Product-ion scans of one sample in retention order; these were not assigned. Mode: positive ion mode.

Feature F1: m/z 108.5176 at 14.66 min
S [> 50 %]: 98.0143
M [10–50 %]: 87.0031,88.0040,96.0091,100.0125,106.0157,107.0175
W [≤ 10 %]: 77.9997,78.9899,87.0739

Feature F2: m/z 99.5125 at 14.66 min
S [> 50 %]: 88.0052,97.0093
M [10–50 %]: 98.0075
W [≤ 10 %]: 89.0018

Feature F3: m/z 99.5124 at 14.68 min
S [> 50 %]: 97.0089
M [10–50 %]: 88.0041,89.0016,98.0076
W [≤ 10 %]: 95.0899,96.0093

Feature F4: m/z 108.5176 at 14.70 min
S [> 50 %]: 87.0046,96.0094
M [10–50 %]: 95.0177,95.0288,96.1233,98.0133,99.0137,105.0116
W [≤ 10 %]: 77.8859,88.0245

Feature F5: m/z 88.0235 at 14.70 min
S [> 50 %]: 77.9992
M [10–50 %]: 74.9395,86.0049

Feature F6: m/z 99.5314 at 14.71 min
S [> 50 %]: 96.0103,97.0094
M [10–50 %]: 87.0040,88.0053,88.0235,97.0294,98.0074
W [≤ 10 %]: 77.9991,89.0045,90.9487

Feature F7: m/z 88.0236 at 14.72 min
S [> 50 %]: 78.0000,83.0677,86.0048

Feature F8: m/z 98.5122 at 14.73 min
S [> 50 %]: 87.0055,96.0096
W [≤ 10 %]: 78.0009,86.0083,95.0119,97.0102

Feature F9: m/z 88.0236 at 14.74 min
S [> 50 %]: 78.0020,86.0095
M [10–50 %]: 84.0021,85.9918,86.0250

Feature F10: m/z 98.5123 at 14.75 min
S [> 50 %]: 87.0047,96.0095
M [10–50 %]: 95.0122
W [≤ 10 %]: 77.9993,90.9465,97.0099

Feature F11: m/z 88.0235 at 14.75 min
S [> 50 %]: 78.0016,86.0073

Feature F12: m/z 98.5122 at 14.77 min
S [> 50 %]: 87.0045,96.0095
W [≤ 10 %]: 77.9993,97.0092

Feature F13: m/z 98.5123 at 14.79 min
S [> 50 %]: 87.0042,96.0090
M [10–50 %]: 77.9996
W [≤ 10 %]: 86.0070,90.9465,97.0102

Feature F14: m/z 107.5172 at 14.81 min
S [> 50 %]: 86.0074,95.0122
M [10–50 %]: 87.0057,88.9516,98.0092
W [≤ 10 %]: 78.9972,96.0090,104.0149

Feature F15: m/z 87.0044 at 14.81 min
S [> 50 %]: 76.9999,77.9979,87.0035

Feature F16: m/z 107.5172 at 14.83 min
S [> 50 %]: 86.0074,95.0140,104.0165
M [10–50 %]: 77.0022,87.0037,88.0233,94.9964,96.0078,97.0109,105.0132

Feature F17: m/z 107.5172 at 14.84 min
S [> 50 %]: 86.0072,95.0111
M [10–50 %]: 77.0019,87.0042,95.0318,96.0092,98.0191
W [≤ 10 %]: 95.1213,99.9450

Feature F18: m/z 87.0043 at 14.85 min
S [> 50 %]: 77.0029,87.0055
M [10–50 %]: 85.0090

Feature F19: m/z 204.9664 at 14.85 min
S [> 50 %]: 192.0375
M [10–50 %]: 114.9740,128.9534,149.0108,160.0152,172.0265,183.0365,185.0581,186.0634,186.9578

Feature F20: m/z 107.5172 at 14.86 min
S [> 50 %]: 86.0056,95.0122
M [10–50 %]: 87.0034,88.9538,96.0072,98.0138,104.0144
W [≤ 10 %]: 90.9027,90.9484,97.0139

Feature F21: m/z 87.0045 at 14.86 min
S [> 50 %]: 76.9998,87.0060

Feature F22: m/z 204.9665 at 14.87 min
S [> 50 %]: 192.0390
M [10–50 %]: 146.9626,160.0183,172.0264,175.0424,177.0455,185.0624,196.9318,199.0433,204.9695

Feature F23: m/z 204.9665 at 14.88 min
S [> 50 %]: 128.9498,131.9750,146.9586,160.0133,172.0265,185.0545,186.9403,192.0387
M [10–50 %]: 114.9716,155.9786

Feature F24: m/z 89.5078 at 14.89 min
S [> 50 %]: 87.0045
W [≤ 10 %]: 77.9999,86.0081

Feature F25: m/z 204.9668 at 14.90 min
S [> 50 %]: 160.0159,172.0266,192.0357
M [10–50 %]: 169.0207,176.0167,181.0365,181.9562,183.0302,185.0610,186.9581

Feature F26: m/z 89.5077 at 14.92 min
S [> 50 %]: 87.0044
W [≤ 10 %]: 78.0000

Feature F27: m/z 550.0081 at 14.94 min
S [> 50 %]: 526.9949
M [10–50 %]: 115.9586,133.9697,247.9337,527.4980,538.4942
W [≤ 10 %]: 470.9850,526.0020,527.9966,539.0022

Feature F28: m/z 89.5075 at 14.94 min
S [> 50 %]: 87.0040

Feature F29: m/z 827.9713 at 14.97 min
S [> 50 %]: 825.9619
M [10–50 %]: 827.9697
W [≤ 10 %]: 357.9020,543.9515,581.9562,673.9283,693.9480,722.5673,722.6293,771.1172

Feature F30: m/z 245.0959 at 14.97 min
S [> 50 %]: 189.0539,243.1006
M [10–50 %]: 115.0570,131.0495,153.9884,175.0366,187.0391,189.0245,190.0591,201.0559

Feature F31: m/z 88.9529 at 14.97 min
S [> 50 %]: 87.0057
M [10–50 %]: 77.9984
W [≤ 10 %]: 74.9371

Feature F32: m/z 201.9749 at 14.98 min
S [> 50 %]: 114.9702,158.9617,176.9725
M [10–50 %]: 90.9472,113.9666,124.9651,128.9499,135.9445,146.9598,153.9572

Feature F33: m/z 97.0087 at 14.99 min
S [> 50 %]: 87.0044
M [10–50 %]: 90.9472,97.0076
W [≤ 10 %]: 86.0071,88.0030

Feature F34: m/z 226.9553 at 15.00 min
S [> 50 %]: 163.9395,181.9492,186.9546,204.9664
M [10–50 %]: 118.9415,119.0480,142.9665,145.9312,174.9815,175.0399

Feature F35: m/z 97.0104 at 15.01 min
S [> 50 %]: 87.0046
M [10–50 %]: 77.9997,90.9478,97.0108
W [≤ 10 %]: 86.0042,88.0067,95.0090

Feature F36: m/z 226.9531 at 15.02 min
S [> 50 %]: 163.9385,181.9507,186.9549,204.9633
M [10–50 %]: 114.9698,128.9507,131.0485,169.0657,174.9883,184.9630

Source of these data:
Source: Citrus sinensis
Mass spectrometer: maXis 4G
Preparation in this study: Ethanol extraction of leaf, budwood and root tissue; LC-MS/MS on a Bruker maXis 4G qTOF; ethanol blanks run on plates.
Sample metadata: disease rating: 3.5; health: Sick; genotype: rootstock Sour Orange; setting: orchard grove; strain: Parson Brown scion; material: Roots; extract: ethanol
Title: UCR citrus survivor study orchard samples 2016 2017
